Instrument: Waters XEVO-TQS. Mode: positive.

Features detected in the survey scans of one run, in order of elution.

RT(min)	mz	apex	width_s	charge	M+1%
15.49	325.094	7.3e6	13	-	-
15.49	226.910	4.8e6	74	-	-
15.49	56.016	4.4e6	15	-	-
15.49	400.492	4.3e6	14	-	-
15.49	55.696	4.2e6	12	-	-
15.49	180.826	3.6e6	11	-	-
15.51	383.147	5.5e6	5	-	-
15.51	146.840	5.2e6	37	-	-
15.51	428.142	4.5e6	17	-	-
15.51	324.902	3.7e6	14	-	-
15.52	427.566	6.6e6	134	-	-
15.52	208.669	5.8e6	39	-	-
15.52	514.037	4.6e6	22	-	-
15.52	146.712	4.6e6	20	-	-
15.52	226.846	4.5e6	30	-	-
15.52	333.287	4.3e6	15	-	-
15.52	515.125	4.3e6	13	-	-
15.52	399.724	3.6e6	4	-	-
15.52	97.172	3.5e6	8	-	-
15.54	540.663	5.9e6	8	-	-
15.54	82.963	5.5e6	15	-	-
15.54	497.972	5.5e6	7	-	-
15.54	227.166	4.7e6	32	-	-
15.54	513.973	4.4e6	10	-	-
15.54	147.096	4.4e6	23	-	-
15.54	56.144	4.3e6	16	-	-
15.54	428.206	3.9e6	10	-	-
15.54	406.701	3.9e6	7	-	-
15.56	270.946	9.3e6	46	-	-
15.56	271.074	8.7e6	35	-	-
15.56	271.266	8.0e6	42	-	-
15.56	209.309	6.0e6	51	-	-
15.56	332.647	5.3e6	12	-	-
15.56	383.211	4.8e6	6	-	-
15.56	333.159	4.8e6	10	-	-
15.56	495.732	4.6e6	8	-	-
15.56	121.238	4.2e6	11	-	-
15.56	407.149	4.1e6	8	-	-
15.57	146.968	5.2e6	26	-	-
15.57	176.922	4.6e6	16	-	-
15.57	374.570	4.1e6	7	-	-
15.59	404.844	8.9e6	35	-	-
15.59	564.345	5.0e6	4	-	-
15.59	121.174	4.9e6	7	-	-
15.59	540.023	4.9e6	29	-	-
15.59	382.955	4.1e6	20	-	-
15.61	270.882	9.2e6	39	-	-
15.61	88.915	6.8e6	126	-	-
15.61	88.723	6.3e6	33	-	-
15.61	177.178	6.2e6	20	-	-
15.61	399.788	6.0e6	69	-	-
15.61	146.776	5.3e6	52	-	-
15.61	565.049	5.0e6	16	-	-
15.61	514.229	4.7e6	6	-	-
15.61	576.058	4.7e6	18	-	-
15.61	226.974	4.5e6	5	-	-
15.61	177.242	4.2e6	9	-	-
15.62	270.818	8.4e6	51	-	-
15.62	540.535	5.0e6	11	-	-
15.62	325.286	5.0e6	12	-	-
15.64	271.202	8.4e6	44	-	-
15.64	271.330	7.8e6	36	-	-
15.64	270.690	7.4e6	45	-	-
15.64	325.158	6.0e6	10	-	-
15.64	366.761	5.6e6	9	-	-
15.64	120.982	5.3e6	17	-	-
15.64	82.707	5.1e6	9	-	-
15.64	383.019	4.7e6	17	-	-
15.64	554.808	4.2e6	14	-	-
15.64	165.017	3.9e6	9	-	-
15.64	125.206	3.7e6	20	-	-
15.64	454.192	3.7e6	7	-	-
15.64	428.078	3.7e6	7	-	-
15.66	271.138	9.3e6	43	-	-
15.66	405.292	8.8e6	36	-	-
15.66	404.780	8.7e6	41	-	-
15.66	404.716	7.2e6	42	-	-
15.66	121.046	5.5e6	31	-	-
15.66	146.904	4.3e6	17	-	-
15.66	324.774	4.3e6	13	-	-
15.67	405.164	9.3e6	45	-	-
15.67	382.891	5.3e6	11	-	-
15.67	540.407	4.9e6	6	-	-
15.67	458.993	4.4e6	8	-	-
15.67	565.177	4.3e6	6	-	-
15.67	404.588	4.1e6	18	-	-
15.69	270.562	6.7e6	38	-	-
15.69	89.171	6.3e6	105	-	-
15.69	177.050	5.9e6	29	-	-
15.69	176.986	5.4e6	77	-	-
15.69	540.471	4.4e6	13	-	-
15.69	293.027	3.8e6	7	-	-
15.71	208.989	7.4e6	56	-	-
15.71	404.652	7.1e6	35	-	-
15.71	564.601	6.4e6	42	-	-
15.71	498.164	4.8e6	8	-	-
15.71	319.078	4.3e6	19	-	-
15.71	55.952	4.3e6	15	-	-
15.71	428.526	3.9e6	9	-	-
15.71	458.737	3.8e6	7	-	-
15.72	89.107	7.2e6	133	-	-
15.72	147.160	5.4e6	29	-	-
15.72	332.775	5.2e6	18	-	-
15.72	513.909	4.7e6	22	-	-
15.72	554.680	4.7e6	20	-	-
15.72	283.683	4.1e6	5	-	-
15.72	427.694	3.9e6	8	-	-
15.72	497.972	3.8e6	12	-	-
15.74	271.010	8.1e6	48	-	-
15.74	270.626	6.6e6	44	-	-
15.74	153.304	5.4e6	8	-	-
15.74	176.794	4.6e6	12	-	-
15.74	284.579	4.4e6	19	-	-
15.74	88.531	4.3e6	7	-	-
15.74	453.872	4.2e6	14	-	-
15.76	564.281	7.3e6	27	-	-
15.76	427.822	4.6e6	8	-	-
15.76	120.726	4.4e6	15	-	-
15.76	428.462	4.2e6	7	-	-
15.77	405.356	7.4e6	43	-	-
15.77	83.155	5.6e6	12	-	-
15.77	325.222	5.2e6	32	-	-
15.77	177.242	5.1e6	13	-	-
15.77	405.484	5.1e6	22	-	-
15.77	176.730	4.9e6	9	-	-
15.77	56.080	4.8e6	17	-	-
15.77	177.114	4.7e6	34	-	-
15.77	121.174	4.6e6	22	-	-
15.79	405.228	8.5e6	40	-	-
15.79	88.659	5.7e6	61	-	-
15.79	177.178	5.4e6	19	-	-
15.79	514.037	4.1e6	5	-	-
15.79	56.144	3.9e6	5	-	-
15.79	55.760	3.9e6	8	-	-
15.81	270.754	9.0e6	47	-	-
15.81	563.513	7.7e6	78	-	-
15.81	458.865	6.9e6	11	-	-
15.81	120.854	5.8e6	31	-	-
15.81	110.805	4.9e6	9	-	-
15.81	554.872	4.3e6	4	-	-
15.81	147.032	4.3e6	21	-	-
15.81	575.930	4.1e6	11	-	-
15.81	82.643	4.0e6	4	-	-
15.81	532.407	3.9e6	9	-	-
15.81	514.229	3.8e6	7	-	-
15.82	117.461	7.3e6	45	-	-
15.82	120.918	5.4e6	15	-	-
15.82	427.630	5.2e6	14	-	-
15.82	428.078	5.0e6	6	-	-
15.82	146.968	4.8e6	18	-	-
15.82	118.421	4.2e6	10	-	-
15.82	208.733	4.1e6	6	-	-
15.82	132.503	4.0e6	14	-	-
15.84	405.420	5.9e6	31	-	-
15.84	83.091	5.6e6	13	-	-
15.84	333.287	5.0e6	15	-	-
15.84	271.394	4.8e6	21	-	-
15.84	209.373	4.6e6	11	-	-
15.84	325.158	4.4e6	33	-	-
15.84	146.648	4.3e6	11	-	-
15.84	427.886	4.2e6	14	-	-
15.86	399.724	6.6e6	16	-	-
15.86	279.394	6.0e6	27	-	-
15.86	564.537	5.4e6	15	-	-
15.86	292.963	5.2e6	17	-	-
15.87	399.916	6.3e6	115	-	-
15.87	467.313	4.7e6	15	-	-
15.87	80.786	4.2e6	18	-	-
15.87	498.164	4.2e6	6	-	-
15.89	324.966	6.2e6	8	-	-
15.89	148.504	5.6e6	6	-	-
15.91	374.506	5.9e6	133	-	-
15.91	514.165	5.6e6	12	-	-
15.91	394.668	5.5e6	9	-	-
15.91	176.922	5.0e6	32	-	-
15.91	367.337	4.5e6	21	-	-
15.91	80.914	3.9e6	18	-	-
15.91	400.492	3.8e6	11	-	-
15.91	440.815	3.8e6	7	-	-
15.92	88.787	6.0e6	80	-	-
15.92	372.010	5.4e6	9	-	-
15.92	540.407	5.2e6	21	-	-
15.92	324.838	5.1e6	10	-	-
15.92	227.230	4.2e6	10	-	-
15.94	332.647	6.0e6	17	-	-
15.94	371.434	5.8e6	41	-	-
15.96	176.858	6.2e6	21	-	-
15.96	466.801	5.8e6	40	-	-
15.96	427.950	4.8e6	7	-	-
15.96	532.087	4.5e6	12	-	-
15.96	146.840	4.3e6	12	-	-
15.96	514.037	4.1e6	8	-	-
15.97	575.930	5.6e6	9	-	-
15.97	497.908	4.7e6	10	-	-
15.97	121.110	4.4e6	6	-	-
15.97	375.082	3.8e6	11	-	-
15.99	133.271	6.8e6	121	-	-
15.99	332.967	6.2e6	18	-	-
15.99	531.959	4.9e6	18	-	-
15.99	554.680	4.6e6	7	-	-
16.01	144.920	5.5e6	11	-	-
16.01	458.737	5.0e6	16	-	-
16.01	88.595	4.6e6	18	-	-
16.01	384.939	4.6e6	18	-	-
16.01	428.206	4.4e6	5	-	-
16.02	540.343	6.1e6	36	-	-
16.02	317.093	5.2e6	20	-	-
16.02	292.963	4.6e6	8	-	-
16.04	554.552	6.1e6	195	-	-
16.04	324.774	5.9e6	17	-	-
16.04	332.711	5.7e6	23	-	-
16.04	56.016	5.2e6	5	-	-
16.04	554.616	5.1e6	12	-	-
16.04	563.769	4.4e6	11	-	-
16.04	80.594	3.9e6	8	-	-
16.06	466.865	7.0e6	43	-	-
16.06	332.903	5.4e6	9	-	-
16.06	80.722	5.2e6	24	-	-
16.06	120.918	5.0e6	9	-	-
16.06	94.740	4.5e6	12	-	-
16.06	182.491	4.5e6	7	-	-
16.06	366.633	4.5e6	8	-	-
16.06	466.545	4.4e6	11	-	-
16.07	496.500	5.4e6	20	-	-
16.07	176.794	5.2e6	10	-	-
16.07	293.155	5.1e6	15	-	-
16.07	146.904	5.1e6	20	-	-
16.07	120.982	5.0e6	21	-	-
16.07	111.253	4.4e6	15	-	-
16.07	124.950	3.9e6	9	-	-
16.09	88.979	6.6e6	87	-	-
16.09	467.057	6.4e6	64	-	-
16.09	332.839	5.6e6	17	-	-
16.09	95.060	5.6e6	30	-	-
16.09	94.804	5.6e6	24	-	-
16.09	333.031	5.5e6	35	-	-
16.09	565.177	4.7e6	15	-	-
16.09	385.131	4.1e6	7	-	-
16.11	325.094	6.6e6	24	-	-
16.11	88.723	6.1e6	35	-	-
16.11	466.609	5.8e6	13	-	-
16.11	324.646	5.4e6	25	-	-
16.11	109.077	5.2e6	20	-	-
16.11	400.428	5.1e6	24	-	-
16.11	317.221	5.1e6	15	-	-
16.11	148.440	5.1e6	8	-	-
16.11	108.821	5.1e6	8	-	-
16.11	55.952	5.0e6	14	-	-
16.11	333.223	5.0e6	35	-	-
16.11	498.292	4.6e6	9	-	-
16.11	226.782	4.3e6	7	-	-
16.11	322.982	4.0e6	10	-	-
16.11	393.067	3.6e6	8	-	-
16.12	149.144	5.7e6	15	-	-
16.12	153.368	5.5e6	29	-	-
16.12	138.775	5.2e6	8	-	-
16.12	109.141	4.7e6	17	-	-
16.12	176.858	4.5e6	10	-	-
16.12	110.741	4.3e6	16	-	-
16.14	146.648	5.4e6	10	-	-
16.14	82.963	5.3e6	54	-	-
16.14	94.996	5.3e6	37	-	-
16.14	94.932	4.5e6	16	-	-
16.14	95.188	4.4e6	13	-	-
16.14	118.421	4.2e6	7	-	-
16.14	497.844	3.9e6	9	-	-
16.16	466.737	7.4e6	50	-	-
16.16	226.974	6.8e6	35	-	-
16.16	95.124	5.7e6	27	-	-
16.16	80.914	5.5e6	16	-	-
16.16	428.718	5.2e6	8	-	-
16.16	323.238	4.6e6	11	-	-
16.17	152.920	8.8e6	79	-	-
16.17	352.808	5.9e6	20	-	-
16.17	333.159	5.8e6	46	-	-
16.17	82.771	5.5e6	31	-	-
16.17	94.868	5.3e6	18	-	-
16.17	80.658	5.0e6	16	-	-
16.17	325.286	4.5e6	15	-	-
16.19	146.776	6.6e6	23	-	-
16.19	56.080	5.3e6	11	-	-
16.19	323.046	4.8e6	13	-	-
16.19	352.872	4.7e6	9	-	-
16.19	480.883	4.2e6	11	-	-
16.21	194.716	7.1e6	33	-	-
16.21	466.993	6.8e6	58	-	-
16.21	318.885	5.4e6	9	-	-
16.21	394.668	5.2e6	11	-	-
16.21	138.903	5.0e6	19	-	-
16.21	208.797	4.6e6	6	-	-
16.21	138.967	4.5e6	6	-	-
16.22	427.566	7.1e6	12	-	-
16.22	467.185	6.5e6	46	-	-
16.22	370.474	6.5e6	72	-	-
16.22	82.835	5.5e6	28	-	-
16.22	324.838	4.8e6	21	-	-
16.22	147.032	4.3e6	10	-	-
16.24	152.664	8.3e6	77	-	-
16.24	121.046	4.6e6	17	-	-
16.24	138.711	4.1e6	7	-	-
16.26	453.936	6.6e6	50	-	-
16.26	152.536	6.4e6	46	-	-
16.26	467.249	6.0e6	41	-	-
16.26	146.968	5.3e6	18	-	-
16.26	563.705	4.7e6	14	-	-
16.26	125.142	4.6e6	13	-	-
16.26	514.229	4.3e6	8	-	-
16.27	466.929	9.0e6	51	-	-
16.27	132.631	7.1e6	145	-	-
16.27	394.732	5.8e6	32	-	-
16.27	567.289	5.4e6	9	-	-
16.27	367.401	5.4e6	10	-	-
16.27	82.643	5.1e6	19	-	-
16.27	332.775	5.0e6	15	-	-
16.27	176.666	4.9e6	7	-	-
16.27	374.890	4.4e6	9	-	-
16.29	353.128	6.0e6	24	-	-
16.31	132.567	6.5e6	97	-	-
16.31	214.493	6.1e6	91	-	-
16.31	398.892	5.6e6	11	-	-
16.31	398.828	5.4e6	14	-	-
16.31	352.872	5.3e6	12	-	-
16.31	374.570	5.0e6	8	-	-
16.31	80.786	4.7e6	14	-	-
16.32	153.240	9.5e6	82	-	-
16.32	399.724	6.1e6	43	-	-
16.32	385.195	5.9e6	12	-	-
16.32	398.764	5.6e6	7	-	-
16.32	398.956	5.3e6	12	-	-
16.32	324.710	5.3e6	20	-	-
16.32	496.436	5.3e6	31	-	-
16.32	399.148	5.1e6	12	-	-
16.32	292.771	4.9e6	17	-	-
16.32	213.661	3.9e6	5	-	-
16.34	153.112	9.2e6	76	-	-
16.34	177.178	6.1e6	26	-	-
16.34	81.042	5.4e6	20	-	-
16.34	498.228	4.6e6	8	-	-
16.34	293.284	4.2e6	7	-	-
16.36	458.737	7.8e6	48	-	-
16.36	406.637	6.7e6	39	-	-
16.36	540.151	6.2e6	39	-	-
16.36	399.020	5.8e6	16	-	-
16.36	399.276	5.8e6	8	-	-
16.36	319.014	5.6e6	14	-	-
16.36	325.222	5.5e6	20	-	-
16.36	498.036	5.2e6	5	-	-
16.36	466.545	4.9e6	12	-	-
16.36	94.868	4.7e6	9	-	-
16.36	285.219	4.2e6	6	-	-
16.37	385.131	6.0e6	25	-	-
16.37	497.908	4.6e6	7	-	-
16.39	399.084	6.1e6	8	-	-
16.39	466.673	6.0e6	36	-	-
16.39	88.851	5.7e6	144	-	-
16.39	395.116	5.7e6	47	-	-
16.39	80.658	5.7e6	31	-	-
16.39	394.860	5.2e6	8	-	-
16.39	82.707	5.0e6	19	-	-
16.39	88.659	4.9e6	12	-	-
16.39	332.967	4.6e6	13	-	-
16.41	110.933	7.0e6	9	-	-
16.41	384.747	5.9e6	21	-	-
16.41	531.831	5.3e6	10	-	-
16.41	565.113	5.0e6	10	-	-
16.41	292.899	4.6e6	10	-	-
16.43	152.728	8.8e6	81	-	-
16.43	80.722	6.0e6	4	-	-
16.43	89.235	5.8e6	32	-	-
16.43	319.142	5.6e6	12	-	-
16.43	495.796	5.4e6	10	-	-
16.44	564.409	7.3e6	59	-	-
16.44	317.157	5.6e6	10	-	-
16.44	399.212	5.5e6	10	-	-
16.44	176.858	5.1e6	11	-	-
16.44	371.434	5.0e6	10	-	-
16.44	293.219	4.5e6	13	-	-
16.46	400.428	5.1e6	17	-	-
16.46	666.881	4.7e6	11	-	-
16.46	514.101	4.4e6	16	-	-
16.48	666.433	9.0e6	24	-	-
16.48	554.552	6.0e6	9	-	-
16.48	436.655	5.7e6	7	-	-
16.48	332.775	5.3e6	6	-	-
16.48	147.032	5.0e6	9	-	-
16.48	666.689	4.9e6	8	-	-
16.48	497.972	4.6e6	17	-	-
16.48	666.945	4.6e6	13	-	-
16.48	459.505	4.4e6	7	-	-
16.48	166.553	4.0e6	5	-	-
16.48	498.356	4.0e6	12	-	-
16.49	133.207	7.0e6	125	-	-
16.49	325.030	6.2e6	23	-	-
16.49	138.711	5.2e6	15	-	-
16.49	666.817	5.0e6	10	-	-
16.49	563.641	4.3e6	16	-	-
16.51	665.921	9.4e6	23	-	-
16.51	666.369	8.9e6	26	-	-
16.51	89.043	7.5e6	131	-	-
16.51	138.903	6.8e6	31	-	-
